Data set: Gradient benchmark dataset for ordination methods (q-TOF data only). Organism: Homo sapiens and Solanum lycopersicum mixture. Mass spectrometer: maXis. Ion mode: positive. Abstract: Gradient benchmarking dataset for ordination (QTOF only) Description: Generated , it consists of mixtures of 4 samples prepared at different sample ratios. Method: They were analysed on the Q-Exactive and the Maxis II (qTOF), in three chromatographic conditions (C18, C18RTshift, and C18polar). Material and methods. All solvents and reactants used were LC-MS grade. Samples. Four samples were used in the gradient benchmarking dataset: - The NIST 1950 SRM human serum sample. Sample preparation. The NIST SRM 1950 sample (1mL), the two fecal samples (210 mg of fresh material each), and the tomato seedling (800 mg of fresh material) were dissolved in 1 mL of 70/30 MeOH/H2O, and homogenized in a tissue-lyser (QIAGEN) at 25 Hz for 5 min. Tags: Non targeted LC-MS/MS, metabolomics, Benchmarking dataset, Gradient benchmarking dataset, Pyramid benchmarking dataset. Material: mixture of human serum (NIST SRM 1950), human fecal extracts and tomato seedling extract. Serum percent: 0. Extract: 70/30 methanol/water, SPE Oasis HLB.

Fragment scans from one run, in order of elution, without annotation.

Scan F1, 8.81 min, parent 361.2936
mz	Relative
283.243	12
268.300	12
171.117	10
161.131	10
147.116	10
145.100	18
135.116	13
135.080	15
131.084	16
129.069	13
121.100	19
121.063	12
119.085	16
117.069	14
109.100	14
107.085	14
107.048	21
105.067	14
95.083	22
95.048	100
93.068	14
91.052	17

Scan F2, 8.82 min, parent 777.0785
mz	Relative
402.268	15
401.265	100
398.759	5
398.257	10
218.125	4

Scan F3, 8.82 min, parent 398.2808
mz	Relative
376.223	19
375.221	92
361.204	22
357.208	48
334.212	11
333.211	38
218.124	12
209.119	22
177.006	21
158.996	10
147.118	12
145.103	10
135.116	16
134.996	15
131.086	11
125.020	31
116.984	14
113.059	100
107.085	12
98.974	28
95.086	15
95.047	28

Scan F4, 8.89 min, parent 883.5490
mz	Relative
721.444	73
659.362	66
628.265	37
627.257	100
627.172	15
519.268	15
505.323	17
504.158	16
503.343	16
502.353	14
501.351	59
500.298	18
499.319	17
437.195	15
405.292	33
401.277	24
379.196	17
313.274	18
305.980	19
205.096	15
111.081	14
95.082	14

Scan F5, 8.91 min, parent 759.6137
mz	Relative
406.300	21
405.297	80
378.269	24
377.265	100
184.073	43

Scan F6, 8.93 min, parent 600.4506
mz	Relative
352.237	67
303.194	38
255.173	30
233.153	49
221.153	100
211.147	32
209.131	33
203.143	48
197.132	50
185.131	45
183.116	33
173.132	33
171.115	50
167.106	32
165.090	43
159.116	42
157.100	69
145.101	54
143.083	30
133.100	32
121.102	31
119.086	32

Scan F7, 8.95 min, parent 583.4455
mz	Relative
275.180	49
235.145	60
223.148	56
221.151	89
211.148	46
209.133	83
207.118	58
199.147	68
197.133	82
195.117	58
185.131	56
183.116	86
173.132	67
171.117	54
169.101	43
165.091	64
157.101	100
147.117	44
145.101	85
133.099	47
121.100	55
119.086	78

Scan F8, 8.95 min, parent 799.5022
mz	Relative
549.268	25
493.278	5
492.262	24
491.262	100
405.295	4
331.186	13
307.225	13
291.207	5
135.115	5
111.043	6

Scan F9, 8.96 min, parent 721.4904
mz	Relative
542.388	30
541.388	60
377.268	7
336.260	27
335.257	100
282.178	20
281.175	97
261.219	15
208.141	6
207.137	49
189.127	17
171.115	27
161.134	23
147.119	22
145.101	9
135.117	6
133.099	10
121.103	10
105.069	8
95.082	9
93.069	10
91.051	7

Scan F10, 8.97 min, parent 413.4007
mz	Relative
203.143	8
190.131	11
189.127	66
175.108	10
174.104	10
150.099	9
149.096	100
121.101	4

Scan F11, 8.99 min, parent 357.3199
mz	Relative
339.284	47
268.301	24
266.255	12
265.255	37
248.246	13
247.243	41
191.178	22
177.163	18
163.146	28
149.133	59
137.132	14
136.122	16
135.117	68
125.095	11
122.105	16
121.100	100
111.081	24
109.102	40
107.084	58
97.101	29
95.084	56
93.069	50

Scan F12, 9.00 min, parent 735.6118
mz	Relative
380.283	23
379.281	100
378.266	9
377.265	29

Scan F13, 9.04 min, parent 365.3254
mz	Relative
287.274	10
175.145	15
161.133	17
149.130	26
147.117	29
137.133	10
135.116	64
133.100	43
123.117	10
122.105	11
121.099	100
119.084	50
109.100	58
107.084	79
105.070	56
96.088	9
95.084	91
94.073	9
93.069	84
91.055	37
81.070	23
79.055	18

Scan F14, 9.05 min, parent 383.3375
mz	Relative
287.273	10
205.195	10
191.178	10
189.163	10
175.148	30
163.146	10
161.133	26
149.132	22
147.117	44
135.117	72
133.101	49
123.115	18
121.100	100
119.085	45
109.101	58
107.085	63
105.069	44
95.085	91
93.069	62
91.054	37
81.068	20
79.054	10

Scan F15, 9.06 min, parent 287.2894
mz	Relative
231.208	14
205.197	24
191.180	14
189.162	41
175.148	34
163.149	20
161.132	63
149.130	32
147.118	75
136.120	21
135.116	99
133.100	87
121.102	94
119.086	74
109.101	28
107.084	68
105.069	100
95.084	41
93.069	78
92.057	12
91.054	52
81.070	14

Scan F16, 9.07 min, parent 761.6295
mz	Relative
406.300	26
405.296	100
380.284	10
379.280	47
378.268	4
377.265	18
184.073	24

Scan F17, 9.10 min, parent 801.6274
mz	Relative
799.457	37
491.264	4
421.280	9
420.279	26
419.276	100
417.259	5
416.281	7
411.202	7
406.292	11
405.295	55
402.265	13
401.261	10
387.248	4
331.183	5
184.077	5

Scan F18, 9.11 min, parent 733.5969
mz	Relative
380.283	5
379.279	26
378.269	26
377.265	100

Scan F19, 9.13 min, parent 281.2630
mz	Relative
245.228	20
189.163	31
175.149	25
161.131	41
149.133	23
147.116	72
137.095	17
135.117	40
133.100	100
123.118	38
121.099	37
120.087	20
119.085	79
109.100	94
107.084	61
105.069	84
97.101	23
97.064	25
96.087	18
95.085	92
93.069	40
91.054	57

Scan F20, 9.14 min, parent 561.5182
mz	Relative
543.473	26
263.237	86
246.231	25
245.227	100
193.158	29
189.164	34
179.143	25
175.148	35
165.126	26
163.148	27
161.132	50
149.131	35
147.116	48
137.132	23
135.115	39
133.100	46
123.116	34
121.099	28
119.084	24
111.117	32
109.100	49
95.084	37

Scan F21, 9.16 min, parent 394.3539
mz	Relative
259.240	11
245.228	5
189.166	7
175.146	7
161.132	9
149.131	6
147.117	22
135.116	16
133.103	21
132.101	100
123.119	6
123.079	5
121.101	12
119.082	14
109.100	23
107.085	11
105.069	17
95.083	15
93.072	8
91.053	9
86.095	73
81.069	7

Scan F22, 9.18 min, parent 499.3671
mz	Relative
497.338	20
497.252	25
483.345	30
482.327	21
481.326	100
424.225	37
363.161	20
357.282	24
332.176	21
309.070	24
259.057	20
247.038	21
245.029	24
211.099	21
208.041	19
149.134	24
147.116	54
140.063	36
133.101	20
123.119	31

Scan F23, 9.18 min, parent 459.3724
mz	Relative
337.207	23
319.188	5
231.131	9
231.014	5
219.140	7
205.121	14
203.108	13
199.111	8
191.103	18
185.130	6
181.049	6
177.089	21
173.134	5
166.094	10
165.091	100
149.098	10
147.111	5
137.097	6
135.115	6
121.099	6
109.097	7
107.083	8

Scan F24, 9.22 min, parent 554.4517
mz	Relative
413.253	8
395.242	18
376.776	10
376.272	22
358.233	10
357.229	35
340.226	16
339.285	18
339.219	100
321.212	12
271.158	9
265.253	14
247.244	8
244.153	13
223.046	19
167.021	23
149.010	18
139.036	8
135.117	10
130.999	10
121.099	8
97.099	9

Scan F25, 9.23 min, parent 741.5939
mz	Relative
419.249	18
415.213	50
413.216	100
411.216	19
403.282	17
388.775	25
388.274	83
381.285	25
380.287	33
379.283	75
355.193	19
339.291	47
339.224	26
266.255	19
265.252	58
259.054	17
247.241	26
245.031	18
231.013	17
210.127	32
135.119	17
121.101	23

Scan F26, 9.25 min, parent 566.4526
mz	Relative
564.429	22
394.369	8
375.191	8
369.359	17
368.350	100
360.227	8
339.227	8
311.294	54
284.299	9
249.166	6
223.055	7
213.047	6
210.130	7
201.160	6
184.071	30
184.047	8
149.129	9
125.001	13
123.115	24
109.101	7
104.105	37
102.085	12

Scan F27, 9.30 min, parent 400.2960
mz	Relative
377.235	100
360.231	26
359.225	87
343.274	24
303.265	39
285.256	30
195.018	20
189.121	24
148.961	20
147.117	31
137.096	19
135.117	29
135.079	31
133.099	27
131.084	30
123.080	19
119.087	43
109.102	52
105.066	25
98.974	33
95.085	39
81.035	20

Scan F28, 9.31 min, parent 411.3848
mz	Relative
243.213	30
217.194	33
215.180	37
203.179	100
201.163	45
191.179	40
189.164	50
187.148	30
177.162	41
175.147	61
173.130	29
163.147	31
161.131	53
149.132	41
147.116	54
135.115	44
133.100	40
121.100	38
119.085	35
109.100	71
107.085	29
95.085	38

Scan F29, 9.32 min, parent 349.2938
mz	Relative
180.144	12
179.143	100
123.079	12
109.065	4

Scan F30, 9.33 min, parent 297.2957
mz	Relative
265.251	24
247.244	21
191.179	16
177.163	12
163.147	22
149.132	57
139.111	16
135.115	96
125.095	18
123.115	23
121.101	100
111.116	18
111.079	33
109.100	51
107.084	76
97.099	19
97.064	44
95.085	75
93.069	71
91.053	22
83.085	15
81.070	13

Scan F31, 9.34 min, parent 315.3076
mz	Relative
265.252	32
247.243	70
205.197	15
191.178	18
177.166	20
167.142	17
163.147	19
149.131	41
139.112	18
135.117	100
125.095	17
123.119	16
121.100	54
111.117	32
111.081	22
109.100	26
107.085	57
105.069	15
97.101	31
95.084	32
93.069	35
81.069	14

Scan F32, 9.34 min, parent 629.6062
mz	Relative
298.282	22
297.278	100
266.256	17
265.252	90
248.245	17
247.241	83
205.197	5
195.174	6
191.179	6
185.153	5
181.158	5
177.163	10
167.144	7
163.148	13
153.127	6
149.132	14
139.112	7
135.116	17
121.100	9
111.115	5
109.099	6
97.100	5

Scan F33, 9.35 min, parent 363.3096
mz	Relative
285.257	70
247.243	50
201.166	21
187.148	34
173.131	23
160.119	20
159.116	67
149.133	19
147.115	34
145.100	79
135.117	56
133.101	57
131.084	62
123.080	26
121.101	100
119.086	40
117.070	28
107.085	45
105.068	49
95.086	33
93.070	32
91.053	33

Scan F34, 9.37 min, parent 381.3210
mz	Relative
321.277	20
303.269	19
285.258	54
247.241	31
187.147	22
173.132	34
159.116	34
149.132	18
147.116	19
145.100	51
135.116	37
133.100	38
131.085	46
121.101	100
119.085	27
113.060	24
109.101	32
107.085	37
105.069	24
95.085	39
93.069	26
91.055	26

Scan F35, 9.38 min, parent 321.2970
mz	Relative
173.131	34
159.115	29
149.133	31
147.115	32
145.099	51
135.114	59
133.099	47
131.085	92
123.116	23
121.101	81
121.064	27
119.084	56
117.067	26
113.058	45
109.099	93
107.085	42
105.069	56
95.085	100
95.048	27
93.069	53
91.053	69
81.069	49

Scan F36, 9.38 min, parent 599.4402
mz	Relative
439.214	26
438.222	25
437.217	57
395.207	19
375.198	30
374.201	16
349.204	14
335.186	14
322.281	21
321.279	100
304.270	13
303.267	47
285.256	12
283.047	22
269.032	14
223.063	12
201.042	15
199.027	13
197.048	13
187.026	17
183.032	15
109.100	13

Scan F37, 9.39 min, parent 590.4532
mz	Relative
420.252	6
419.244	26
402.234	11
401.234	50
400.777	15
400.274	37
378.241	18
377.235	86
363.222	7
360.229	20
359.224	67
335.223	11
322.283	11
321.279	35
219.132	43
219.016	15
210.127	100
198.125	9
189.123	10
121.102	6
98.976	5
93.070	6

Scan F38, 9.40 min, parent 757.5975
mz	Relative
404.284	25
403.281	100
378.271	7
377.265	23
184.073	75

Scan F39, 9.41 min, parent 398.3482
mz	Relative
378.239	20
377.236	100
359.224	80
335.222	42
322.279	22
321.276	81
303.264	17
201.011	16
173.130	14
161.130	18
147.117	18
135.117	24
133.100	29
131.085	35
121.100	32
119.081	16
113.058	37
109.099	22
107.086	19
98.972	27
95.085	45
95.050	15

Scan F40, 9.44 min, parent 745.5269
mz	Relative
584.438	27
583.434	69
334.242	11
333.241	35
308.229	20
307.227	100
260.209	12
259.206	66
241.196	24
231.174	13
215.177	11
175.146	13
173.133	13
171.117	10
161.132	14
159.118	10
149.131	12
147.116	31
145.100	10
133.099	13
121.100	26
119.085	12

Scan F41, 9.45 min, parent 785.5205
mz	Relative
492.265	4
491.259	13
405.291	11
404.285	25
403.280	100
184.072	11

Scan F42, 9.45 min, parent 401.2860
mz	Relative
377.227	41
373.970	45
333.172	73
325.174	48
308.167	38
307.153	100
289.147	88
247.933	71
246.923	48
203.026	45
195.062	42
177.017	38
170.969	38
167.003	48
164.979	40
161.009	38
159.008	39
148.963	95
133.972	96
125.022	39
117.958	84
115.961	80

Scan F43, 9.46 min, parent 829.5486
mz	Relative
827.480	10
826.554	6
668.473	8
574.478	6
573.476	25
551.282	33
521.299	6
520.290	35
519.293	100
446.302	6
439.225	6
363.214	7
335.265	6
334.203	9
333.200	30
313.274	10
309.132	6
257.031	6
109.098	8
107.087	10

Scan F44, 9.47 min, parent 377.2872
mz	Relative
295.264	78
203.022	18
193.005	20
185.015	24
168.971	27
140.985	36
137.136	25
136.039	19
133.098	24
125.012	23
117.073	19
113.058	100
97.066	24
95.087	19
95.045	57

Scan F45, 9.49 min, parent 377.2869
mz	Relative
369.228	7
351.221	6
296.268	10
295.262	40
277.252	4
147.122	6
135.117	6
125.021	21
116.984	6
113.059	100
95.049	9

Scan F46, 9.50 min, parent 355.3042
mz	Relative
295.261	15
278.256	6
277.251	35
114.063	8
113.059	100
95.084	4
95.048	42

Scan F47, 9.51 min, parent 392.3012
mz	Relative
374.268	17
348.290	5
206.081	6
164.033	5
154.049	9
137.042	7
136.039	100
110.060	9
109.102	5
108.044	16
95.086	4

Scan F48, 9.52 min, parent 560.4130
mz	Relative
411.204	9
383.205	4
366.196	5
309.171	7
295.263	18
278.257	17
277.252	100
211.076	7
209.085	10
201.041	6
199.043	6
197.046	17
189.019	6
187.027	12
185.027	6
183.032	13
181.050	5
175.006	5
173.011	11
169.016	4
113.060	13
95.049	8

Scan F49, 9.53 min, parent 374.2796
mz	Relative
369.231	61
352.221	24
351.218	73
333.212	12
317.242	11
295.263	38
295.166	10
277.255	11
219.011	15
206.127	11
195.022	10
191.023	12
177.009	17
176.119	12
153.005	12
149.128	13
145.102	11
125.019	28
116.983	12
113.059	100
98.975	36
95.047	36

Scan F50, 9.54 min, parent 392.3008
mz	Relative
374.269	14
348.288	5
154.049	9
137.042	6
136.039	100
110.060	9
108.043	14

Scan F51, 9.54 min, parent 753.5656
mz	Relative
403.283	6
400.254	17
399.251	60
378.268	24
377.266	100

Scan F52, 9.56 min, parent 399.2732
mz	Relative
373.959	31
355.954	24
337.207	100
317.176	51
312.291	28
270.936	27
247.931	33
246.920	32
203.183	39
191.956	28
184.042	27
177.987	26
143.981	24
136.039	45
135.973	35
133.974	64
125.002	25
115.966	61
107.086	27

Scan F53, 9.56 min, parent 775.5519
mz	Relative
403.281	29
401.264	4
400.254	22
399.250	100
395.273	6
392.278	6

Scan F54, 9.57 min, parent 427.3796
mz	Relative
409.348	56
241.196	18
229.196	25
215.179	79
207.174	24
203.180	40
202.169	20
201.163	100
199.153	17
189.164	75
187.150	64
177.163	33
175.147	62
173.132	19
161.132	32
159.114	31
147.112	21
135.113	24
133.100	36
119.086	39
107.084	18
97.066	16

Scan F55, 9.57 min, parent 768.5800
mz	Relative
607.437	4
403.271	5
400.254	8
399.254	37
396.280	10
395.276	55
395.220	6
393.283	27
392.277	100
391.328	6
391.285	8
378.268	5
377.268	13
374.269	7
335.256	4
309.126	4
275.197	5
184.074	14
159.116	4
145.105	6
136.038	11
133.102	5

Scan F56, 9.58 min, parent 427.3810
mz	Relative
409.347	38
229.196	25
215.180	66
203.180	25
201.165	100
189.164	60
187.147	49
177.164	49
176.152	16
175.148	52
173.133	27
163.151	15
161.133	42
159.117	42
149.135	20
147.116	32
145.102	23
135.115	22
133.100	35
121.102	27
119.084	29
97.064	18

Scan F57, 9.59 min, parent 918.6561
mz	Relative
846.568	5
526.322	8
509.317	5
508.306	13
492.304	10
491.297	39
490.296	100
338.261	6
337.252	21
319.244	9

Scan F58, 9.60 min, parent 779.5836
mz	Relative
721.471	4
405.293	14
404.286	21
403.280	100
401.267	5
400.253	11
399.251	44
395.274	7
353.262	4
184.072	51
146.982	5

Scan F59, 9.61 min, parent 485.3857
mz	Relative
483.379	44
483.341	100
466.326	19
465.346	21
409.343	35
277.184	35
209.074	19
201.164	38
195.056	22
187.150	26
147.114	27
135.117	24
133.103	33
95.083	21
93.074	20
79.055	19

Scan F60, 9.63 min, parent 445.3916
mz	Relative
427.354	9
233.155	4
231.138	9
219.138	7
216.113	8
205.123	26
203.141	7
203.107	17
191.106	18
189.129	6
179.102	6
177.091	20
175.114	9
166.094	12
165.091	100
163.113	8
151.072	9
149.096	33
137.094	8
121.104	5
109.100	5

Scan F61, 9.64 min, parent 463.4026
mz	Relative
427.357	12
233.154	5
231.138	8
219.138	8
217.122	5
205.122	25
203.144	5
203.106	14
201.126	4
191.107	19
189.126	5
189.091	5
177.091	18
175.114	6
166.094	11
165.091	100
163.111	9
149.096	13

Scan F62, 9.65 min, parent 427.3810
mz	Relative
231.133	4
219.139	5
205.123	18
203.106	11
191.106	16
189.091	6
177.090	19
175.112	6
166.094	9
165.090	100
163.111	10
149.095	12
137.094	6
135.078	4
109.100	4

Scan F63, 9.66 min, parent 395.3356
mz	Relative
209.127	53
179.037	64
159.116	54
151.110	54
137.040	48
136.041	100
119.088	69
109.097	67
108.090	50
98.986	49
